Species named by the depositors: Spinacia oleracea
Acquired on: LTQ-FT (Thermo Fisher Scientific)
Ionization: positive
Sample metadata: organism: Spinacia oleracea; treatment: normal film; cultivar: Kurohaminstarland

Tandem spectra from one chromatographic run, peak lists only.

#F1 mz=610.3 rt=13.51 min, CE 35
195.2;16  236.2;9  365.2;12  368.2;12  397.2;95  398.2;22  436.2;11  448.2;100  449.2;19  577.2;22

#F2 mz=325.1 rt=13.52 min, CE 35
145.1;100  163.1;10  268.1;21  269.1;4

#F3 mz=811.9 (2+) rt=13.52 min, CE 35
666.6;21  680.2;58  680.9;27  722.8;14  736.4;22  737.1;100  788.6;21  1164.4;10  1165.4;21  1222.5;13

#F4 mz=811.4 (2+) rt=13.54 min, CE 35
666.2;24  680.0;76  680.9;17  722.6;21  736.6;100  737.5;18  788.1;19  1164.4;19  1165.5;20  1222.5;11

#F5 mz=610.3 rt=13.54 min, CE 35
195.2;19  236.1;9  365.2;14  368.1;11  397.2;93  398.2;28  436.2;11  448.2;100  449.2;24  577.2;23

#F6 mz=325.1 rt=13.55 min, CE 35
118.2;2  145.1;100  163.2;10  268.1;12  269.1;3

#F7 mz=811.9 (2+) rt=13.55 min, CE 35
666.2;24  666.9;15  680.2;66  680.9;39  723.0;24  736.8;100  737.4;64  788.6;24  1165.5;25  1166.4;13

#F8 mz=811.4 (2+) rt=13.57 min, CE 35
666.1;23  679.7;31  680.5;48  722.6;17  736.6;100  737.5;22  788.2;21  1164.4;19  1165.5;13  1221.5;10

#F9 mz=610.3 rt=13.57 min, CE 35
195.1;18  365.2;13  368.2;11  397.2;98  398.2;26  436.2;12  448.2;100  449.2;22  577.3;23  578.3;8

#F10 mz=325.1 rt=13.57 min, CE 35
118.1;2  145.1;100  163.1;11  268.1;16  269.2;4

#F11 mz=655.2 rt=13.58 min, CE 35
241.2;6  280.1;6  355.1;13  376.0;43  409.2;6  451.0;35  505.1;13  526.0;100  580.1;72  637.0;8

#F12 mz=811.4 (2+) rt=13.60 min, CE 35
666.1;27  680.1;82  680.9;20  723.0;19  736.2;49  737.0;100  788.1;14  1164.5;20  1165.5;20  1221.4;12

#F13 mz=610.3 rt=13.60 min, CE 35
195.2;19  365.3;14  368.2;10  397.2;100  398.3;24  436.1;14  448.2;95  449.2;24  577.2;22  578.3;10

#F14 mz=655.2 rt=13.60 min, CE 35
231.1;6  241.1;7  355.1;12  376.1;41  451.0;33  505.1;12  526.0;100  562.1;7  580.1;70  637.1;9

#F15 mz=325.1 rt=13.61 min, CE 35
118.2;2  145.1;100  163.3;9  268.1;59  269.2;16

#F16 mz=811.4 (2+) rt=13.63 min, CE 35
666.5;27  680.1;93  680.8;17  722.9;40  736.4;76  737.2;100  788.1;20  1164.5;22  1165.5;27  1222.5;12

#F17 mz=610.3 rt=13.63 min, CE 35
195.1;18  365.2;13  368.3;11  397.2;100  398.2;29  436.2;13  448.2;97  449.2;27  577.2;23  578.2;10

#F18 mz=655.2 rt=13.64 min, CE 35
231.1;5  355.1;13  376.0;42  409.1;8  451.0;36  505.0;13  526.0;100  562.1;7  580.0;68  637.1;6

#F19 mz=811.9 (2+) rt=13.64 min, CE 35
666.4;24  680.2;55  681.0;21  722.7;11  737.0;100  737.9;8  788.5;17  1165.5;16  1166.5;9  1222.5;10

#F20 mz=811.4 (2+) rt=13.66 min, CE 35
666.1;25  679.7;27  680.5;66  722.6;18  727.9;10  736.6;100  737.4;23  788.6;13  1164.4;17  1165.4;18

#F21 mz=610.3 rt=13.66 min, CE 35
195.1;19  236.1;8  365.3;15  368.1;12  397.2;95  398.3;23  436.0;14  448.2;100  449.2;26  577.3;23

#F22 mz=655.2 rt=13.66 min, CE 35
241.1;8  355.1;10  376.1;44  409.0;7  451.0;35  505.1;12  526.0;100  562.1;6  580.0;65  637.2;11

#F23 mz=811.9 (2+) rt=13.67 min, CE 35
666.2;24  680.2;65  680.8;27  722.8;17  736.7;100  737.5;53  788.5;24  793.6;11  1165.4;28  1222.5;11

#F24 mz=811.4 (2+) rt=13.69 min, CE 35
666.0;25  680.1;67  681.0;15  722.6;19  736.5;100  737.4;28  788.5;14  1164.5;17  1165.5;18  1222.5;12

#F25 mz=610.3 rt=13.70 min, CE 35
195.1;16  236.2;8  365.2;13  368.1;13  397.2;100  398.3;24  436.3;12  448.2;91  449.2;22  577.1;23

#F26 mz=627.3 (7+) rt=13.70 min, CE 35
229.2;23  661.6;91  666.5;92  685.7;36  688.8;100  692.8;21  693.5;79  793.6;58  799.1;93  799.8;30

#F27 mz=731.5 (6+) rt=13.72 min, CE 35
688.6;14  693.3;20  793.7;32  795.5;21  799.1;60  822.8;20  826.4;78  831.9;100  984.0;13  991.0;13

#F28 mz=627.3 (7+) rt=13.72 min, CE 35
229.1;17  658.6;16  661.6;51  666.3;65  685.7;18  688.7;100  693.5;53  699.0;15  793.6;21  799.4;66

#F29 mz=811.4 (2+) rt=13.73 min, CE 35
666.4;19  679.7;21  680.5;50  722.7;18  736.6;100  737.4;24  788.1;15  1065.5;10  1164.5;16  1165.5;15

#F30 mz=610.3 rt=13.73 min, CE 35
195.2;16  365.3;14  368.2;11  397.3;90  398.2;23  436.2;9  448.2;100  449.2;22  577.3;24  578.2;9

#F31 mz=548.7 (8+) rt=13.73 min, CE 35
535.5;21  587.9;16  590.6;11  597.2;100  624.5;37  633.9;30  643.3;29  665.2;8  666.4;13  670.7;16

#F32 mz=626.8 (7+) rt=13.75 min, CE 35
661.6;54  663.0;15  665.7;24  666.5;65  685.9;26  688.8;71  693.2;41  790.2;17  793.3;21  799.3;100

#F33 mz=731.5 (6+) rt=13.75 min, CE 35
688.8;21  693.6;16  790.0;18  793.6;38  795.8;34  799.3;85  826.3;75  828.3;20  831.9;100  950.3;23

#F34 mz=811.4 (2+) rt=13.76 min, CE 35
666.1;24  679.7;31  680.5;47  722.6;14  736.6;100  737.5;21  788.1;13  1164.5;17  1165.5;15  1221.5;10

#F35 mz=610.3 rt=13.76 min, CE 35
195.2;18  236.1;9  365.2;14  368.1;12  397.2;97  398.2;23  436.1;14  448.2;100  449.3;23  577.2;24

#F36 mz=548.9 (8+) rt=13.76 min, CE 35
535.5;16  587.9;12  594.4;11  597.3;100  624.6;32  634.0;30  643.6;32  653.1;11  665.3;15  670.9;22

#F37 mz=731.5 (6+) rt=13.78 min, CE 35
693.4;24  793.7;35  795.9;32  799.4;83  822.7;33  826.1;60  826.8;30  828.2;23  831.9;100  998.5;24

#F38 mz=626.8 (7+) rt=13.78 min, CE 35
608.4;25  661.6;70  663.3;20  666.3;98  685.6;24  688.7;100  693.1;42  793.7;32  795.7;22  799.3;95

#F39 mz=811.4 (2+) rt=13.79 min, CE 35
666.1;21  679.8;31  680.5;45  722.7;17  736.6;100  737.3;20  788.1;14  1164.5;19  1165.5;15  1221.4;11

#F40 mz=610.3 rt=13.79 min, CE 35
195.1;17  236.1;8  365.3;14  368.2;11  397.2;95  398.2;22  436.1;13  448.2;100  449.2;21  577.2;22

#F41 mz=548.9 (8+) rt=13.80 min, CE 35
535.4;15  587.7;11  594.4;8  597.3;100  624.4;34  634.0;28  643.3;30  665.3;9  666.4;17  670.7;24

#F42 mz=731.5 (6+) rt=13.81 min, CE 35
688.8;13  693.3;15  790.1;15  793.5;20  795.4;14  799.4;47  822.9;25  826.3;72  828.0;12  831.9;100

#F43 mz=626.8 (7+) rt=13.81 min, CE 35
229.2;18  661.6;56  666.3;73  685.8;21  688.9;100  692.7;26  693.5;47  760.5;18  793.7;28  799.3;89

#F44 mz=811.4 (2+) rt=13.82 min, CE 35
666.0;22  680.1;62  681.0;11  722.7;17  736.6;100  737.5;18  787.8;10  793.6;10  1164.4;20  1165.5;12

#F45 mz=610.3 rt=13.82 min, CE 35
195.1;18  236.2;10  365.2;14  368.2;11  397.2;98  398.2;25  436.1;15  448.2;100  449.2;24  577.2;23

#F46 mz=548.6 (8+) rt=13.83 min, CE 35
535.5;19  597.2;100  624.4;43  634.0;38  638.2;13  643.5;38  652.9;16  666.3;13  670.8;18  703.4;10

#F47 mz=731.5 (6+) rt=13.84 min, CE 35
688.8;16  790.4;14  793.4;27  794.1;16  795.8;22  798.7;14  799.4;78  822.9;29  826.4;90  831.9;100

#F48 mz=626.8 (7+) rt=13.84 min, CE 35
658.6;19  661.6;58  663.2;17  666.3;91  688.8;100  692.8;21  693.6;40  793.5;28  799.1;66  799.8;27

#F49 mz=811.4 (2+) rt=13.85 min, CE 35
665.8;21  666.5;22  680.1;100  681.0;19  722.7;23  736.3;67  737.0;85  1164.4;26  1165.5;24  1221.5;20

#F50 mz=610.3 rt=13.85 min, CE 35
195.1;16  236.2;8  365.2;13  368.2;12  397.2;99  398.3;23  436.2;12  448.2;100  449.2;25  577.2;24

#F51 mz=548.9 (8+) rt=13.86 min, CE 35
535.5;18  588.0;10  597.3;100  624.5;30  634.0;20  643.5;33  653.1;11  665.4;13  666.4;15  670.8;22

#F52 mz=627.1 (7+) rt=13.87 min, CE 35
229.2;21  661.7;70  663.3;22  666.2;77  685.9;31  688.8;96  693.5;71  760.5;16  793.5;34  799.3;100

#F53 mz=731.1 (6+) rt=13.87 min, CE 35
693.2;19  793.7;39  795.6;14  799.2;62  823.0;26  826.4;56  828.2;18  832.0;100  838.5;18  998.7;13

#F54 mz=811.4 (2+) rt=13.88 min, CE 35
666.1;34  679.8;69  680.5;69  722.6;26  736.3;100  737.0;97  788.5;20  1164.5;32  1165.5;23  1221.4;20

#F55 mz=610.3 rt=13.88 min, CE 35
195.1;17  236.3;9  365.2;12  368.2;12  397.2;100  398.2;24  436.2;13  448.2;100  449.2;25  577.2;23

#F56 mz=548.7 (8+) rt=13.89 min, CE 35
535.3;16  597.3;100  624.7;26  634.0;19  638.3;11  643.4;34  653.0;16  666.3;11  670.8;18  797.6;10

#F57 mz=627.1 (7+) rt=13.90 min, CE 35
229.2;19  658.6;20  661.7;95  666.2;73  685.8;24  688.7;78  693.5;67  768.6;20  793.6;40  799.3;100

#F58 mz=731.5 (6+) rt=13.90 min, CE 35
688.8;18  693.5;11  790.5;13  793.7;28  795.5;15  799.3;62  822.8;23  826.3;77  828.4;19  831.8;100

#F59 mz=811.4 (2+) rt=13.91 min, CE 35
666.1;25  680.0;71  681.0;10  722.3;11  723.1;12  736.5;100  737.5;22  788.0;18  1164.5;20  1165.5;14

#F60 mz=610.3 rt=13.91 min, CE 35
195.1;17  236.2;10  365.2;14  368.2;12  397.2;92  398.2;22  436.2;11  448.2;100  449.2;20  577.3;23

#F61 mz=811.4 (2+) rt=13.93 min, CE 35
666.1;22  680.1;62  680.9;13  723.1;14  736.6;100  737.4;19  788.1;15  1164.4;18  1165.5;15  1221.5;12

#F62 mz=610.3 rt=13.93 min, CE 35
195.1;18  236.1;9  365.2;15  368.2;11  397.2;100  398.2;21  436.1;14  448.2;98  449.3;24  577.2;21

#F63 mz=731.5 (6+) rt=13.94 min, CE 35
693.4;17  790.2;23  793.5;30  795.8;23  799.3;53  822.8;30  826.3;69  828.2;26  831.9;100  838.6;13

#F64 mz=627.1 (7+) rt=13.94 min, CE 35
594.5;16  608.3;19  661.6;68  666.3;78  688.9;88  693.5;51  718.0;17  793.8;32  795.7;24  799.2;100

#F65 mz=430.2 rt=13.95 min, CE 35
182.2;24  215.1;100  233.0;90  250.3;30  251.0;34  280.9;38  282.1;54  283.2;74  394.5;79  412.3;44

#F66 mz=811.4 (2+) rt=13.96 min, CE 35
666.1;23  680.1;69  680.9;10  723.0;11  736.6;100  737.4;17  788.5;11  1164.4;21  1165.5;15  1222.5;10

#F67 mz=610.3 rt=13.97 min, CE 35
195.1;21  236.0;10  365.2;13  368.2;10  397.2;97  398.2;27  436.2;12  448.1;100  449.2;25  577.2;23

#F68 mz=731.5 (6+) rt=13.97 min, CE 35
689.0;15  693.5;19  790.2;15  793.7;32  795.7;30  799.4;66  822.9;33  826.4;93  828.5;20  831.9;100

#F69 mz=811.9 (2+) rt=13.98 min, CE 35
666.2;26  680.2;68  680.8;24  722.8;17  736.7;100  737.5;59  788.5;22  1164.6;16  1165.5;23  1222.5;13

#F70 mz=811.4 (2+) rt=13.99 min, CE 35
666.1;36  680.0;100  680.9;20  722.6;27  736.3;74  737.0;88  788.0;21  1164.4;30  1165.5;21  1221.5;14

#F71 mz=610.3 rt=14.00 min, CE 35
195.1;19  236.2;9  365.2;17  368.2;11  397.2;100  398.2;24  436.1;14  448.2;99  449.3;23  577.2;23

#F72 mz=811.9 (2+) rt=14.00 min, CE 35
666.2;26  680.2;64  680.9;33  723.0;25  736.7;100  737.4;59  788.3;17  793.6;14  1164.6;13  1165.5;26

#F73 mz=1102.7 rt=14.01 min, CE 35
485.2;8  486.2;24  607.3;7  608.3;8  647.2;11  648.3;25  665.2;61  666.3;100  1044.5;29  1084.5;40

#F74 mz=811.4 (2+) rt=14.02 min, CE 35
666.0;20  680.1;64  681.0;11  723.1;15  736.6;100  737.4;14  788.1;16  1164.4;20  1165.5;14  1221.6;9

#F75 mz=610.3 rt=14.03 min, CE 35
195.2;17  236.1;11  365.2;15  368.1;11  397.2;98  398.3;23  436.1;13  448.2;100  449.2;21  577.2;23

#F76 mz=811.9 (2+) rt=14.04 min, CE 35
666.2;22  680.2;76  681.0;33  723.0;28  736.7;100  737.5;61  788.3;14  1066.4;13  1165.5;21  1166.4;13

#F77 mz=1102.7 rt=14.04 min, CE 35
485.3;12  486.2;15  647.2;15  648.3;20  665.2;74  666.3;100  892.3;12  893.3;12  1044.3;23  1084.5;32

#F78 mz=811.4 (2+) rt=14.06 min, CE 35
666.1;33  680.0;100  680.9;22  722.2;15  722.9;18  736.2;65  736.9;98  788.5;18  1164.4;27  1165.4;23

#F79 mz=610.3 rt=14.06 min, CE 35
195.2;19  365.3;13  368.2;11  397.2;95  398.2;24  436.2;13  448.2;100  449.2;24  577.2;24  578.3;9

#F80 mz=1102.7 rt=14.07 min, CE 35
339.1;12  485.6;17  486.4;27  504.2;13  647.2;26  648.2;30  665.2;77  666.2;100  1044.5;29  1084.5;37

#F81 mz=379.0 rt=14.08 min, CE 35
309.9;59  310.9;100

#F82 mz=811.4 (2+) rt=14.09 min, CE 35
666.0;33  680.0;93  681.0;17  722.7;22  736.2;62  737.0;100  788.2;27  1065.4;14  1164.5;26  1165.4;25

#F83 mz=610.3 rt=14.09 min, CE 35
195.1;17  236.1;9  365.2;13  368.2;12  397.2;100  398.2;23  436.2;11  448.2;98  449.2;23  577.2;24

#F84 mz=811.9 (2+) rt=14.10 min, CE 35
666.2;21  667.0;21  680.3;77  681.0;46  722.8;19  723.5;17  736.7;100  737.4;61  788.5;27  1165.5;28

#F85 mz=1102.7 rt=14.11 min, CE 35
485.3;9  486.4;16  608.3;9  647.2;16  648.2;15  665.2;56  666.3;100  893.4;6  1044.4;20  1084.5;31

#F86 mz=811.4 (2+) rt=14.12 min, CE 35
666.1;29  679.7;30  680.4;58  722.6;23  736.6;100  737.5;28  788.1;15  1164.4;21  1165.5;21  1222.4;11

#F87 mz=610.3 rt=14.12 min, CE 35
195.2;18  236.2;10  365.2;14  368.2;12  397.2;99  398.3;27  436.1;12  448.2;100  449.2;23  577.2;26

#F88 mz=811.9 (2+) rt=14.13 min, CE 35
666.2;24  667.0;13  680.3;74  681.0;33  722.8;17  736.7;100  737.4;53  788.5;23  1165.5;26  1222.5;15

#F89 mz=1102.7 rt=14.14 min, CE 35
485.3;19  486.3;18  487.1;11  647.2;22  648.2;31  665.2;82  666.2;100  892.3;11  1044.4;37  1084.6;42

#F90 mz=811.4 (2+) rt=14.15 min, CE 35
666.0;24  680.0;75  681.0;12  722.6;18  736.6;100  737.4;15  788.1;15  1164.4;21  1165.5;15  1221.4;11

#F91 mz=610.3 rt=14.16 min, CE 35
195.1;17  236.2;9  365.2;14  368.2;10  397.2;94  398.2;21  436.0;14  448.2;100  449.2;23  577.2;23

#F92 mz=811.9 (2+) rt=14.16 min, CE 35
666.3;22  667.0;15  680.2;71  681.0;34  722.9;22  736.7;100  737.5;56  788.3;15  1165.5;27  1222.5;14

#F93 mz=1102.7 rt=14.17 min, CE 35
339.2;13  485.2;18  486.3;14  487.1;14  647.2;26  648.3;24  665.2;83  666.3;100  1044.5;42  1084.5;52

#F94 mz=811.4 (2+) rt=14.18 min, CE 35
666.1;23  680.0;67  681.0;14  723.0;17  736.6;100  737.4;26  788.5;14  1164.4;16  1165.5;18  1221.5;10

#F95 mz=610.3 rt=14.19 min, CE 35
195.2;16  236.1;9  365.2;12  368.2;12  397.3;96  398.3;21  436.1;12  448.2;100  449.3;18  577.3;23

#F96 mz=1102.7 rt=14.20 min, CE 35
485.3;21  486.3;27  607.3;11  647.2;21  648.2;33  665.3;73  666.3;100  1044.3;35  1084.1;11  1084.7;22

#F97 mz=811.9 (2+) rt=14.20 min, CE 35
666.2;26  680.2;67  681.0;33  723.0;25  736.7;100  737.4;48  788.5;19  793.6;13  1165.4;24  1222.5;13

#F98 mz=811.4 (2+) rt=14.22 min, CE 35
666.5;15  680.0;63  680.8;11  722.4;10  736.5;100  737.4;20  788.1;16  1164.5;22  1165.5;15  1221.5;10

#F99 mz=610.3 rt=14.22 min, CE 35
195.1;17  236.2;9  365.2;13  368.2;10  397.2;95  398.2;20  436.1;12  448.1;100  449.2;22  577.2;22

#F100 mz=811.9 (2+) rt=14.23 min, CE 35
666.2;17  680.2;56  680.9;30  722.8;13  736.3;16  737.0;100  788.3;15  1066.4;10  1165.5;21  1222.5;12

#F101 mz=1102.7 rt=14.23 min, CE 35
485.4;21  486.3;17  536.9;8  608.3;15  647.3;21  648.3;24  665.2;96  666.2;100  1044.3;36  1084.5;43

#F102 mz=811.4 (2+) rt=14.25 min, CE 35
665.8;18  666.5;22  680.0;93  681.0;15  722.6;25  736.2;61  736.9;100  788.0;16  1164.5;26  1165.4;18

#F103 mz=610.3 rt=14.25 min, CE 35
195.1;19  236.2;10  365.2;14  368.2;9  397.2;96  398.2;24  436.2;12  448.2;100  449.3;22  577.3;24

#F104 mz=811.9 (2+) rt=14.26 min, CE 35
666.2;22  666.9;14  680.2;82  681.0;34  723.0;30  736.7;100  737.4;70  788.5;25  1165.5;25  1166.5;16

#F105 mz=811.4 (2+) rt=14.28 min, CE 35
666.1;21  680.1;66  722.6;16  728.0;9  736.6;100  737.4;17  788.6;12  793.6;9  1164.5;16  1165.5;16

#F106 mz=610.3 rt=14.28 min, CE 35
195.1;17  236.1;10  365.2;16  368.2;12  397.2;100  398.2;21  436.2;14  448.2;96  449.2;23  577.2;23

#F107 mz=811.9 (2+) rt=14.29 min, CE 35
666.6;20  680.2;64  681.0;25  722.8;14  736.4;26  737.1;100  788.5;19  1164.6;10  1165.5;20  1222.5;13

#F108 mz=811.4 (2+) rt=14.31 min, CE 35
665.7;12  666.5;20  680.1;85  680.9;17  722.7;16  736.2;55  737.0;100  788.5;17  1164.5;22  1165.5;18

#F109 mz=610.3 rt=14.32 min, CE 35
195.1;17  236.2;9  365.2;16  368.2;12  397.2;96  398.3;23  436.1;12  448.2;100  449.2;22  577.3;22

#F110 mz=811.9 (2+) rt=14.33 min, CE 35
666.6;20  680.2;66  681.0;27  722.8;16  736.8;100  737.5;40  788.5;22  793.6;11  1165.4;26  1222.5;13

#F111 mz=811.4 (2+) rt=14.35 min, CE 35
666.0;23  679.8;44  680.5;45  722.3;11  723.0;13  736.5;100  737.4;18  788.1;18  1164.5;22  1165.5;18

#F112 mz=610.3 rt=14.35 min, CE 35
195.1;18  236.2;9  365.2;14  368.2;12  397.2;100  398.2;23  436.1;13  448.2;99  449.2;20  577.3;25

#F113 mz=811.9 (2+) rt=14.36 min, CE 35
666.3;23  679.9;20  680.5;69  722.7;20  728.1;11  736.8;100  737.5;40  788.2;12  1165.5;25  1222.5;13

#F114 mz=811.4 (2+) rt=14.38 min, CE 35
666.0;26  679.7;37  680.4;44  736.6;100  737.4;17  788.1;17  793.5;12  1065.4;10  1164.4;22  1165.5;15

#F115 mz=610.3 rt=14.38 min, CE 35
195.1;20  365.2;16  368.2;11  397.2;97  398.3;23  436.2;14  448.1;100  449.1;26  577.3;27  578.4;9

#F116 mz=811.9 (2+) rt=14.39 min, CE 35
666.3;27  680.2;71  681.0;36  722.8;18  736.8;100  737.5;48  788.6;23  1164.6;12  1165.5;24  1222.5;13

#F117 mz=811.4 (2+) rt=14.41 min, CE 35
666.0;18  680.0;64  681.0;12  723.0;13  736.6;100  737.4;26  788.1;15  1065.4;9  1164.5;19  1165.5;16

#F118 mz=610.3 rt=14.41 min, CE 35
195.1;16  236.1;9  365.3;15  368.2;11  397.3;97  398.2;23  436.1;12  448.1;100  449.2;22  577.2;24
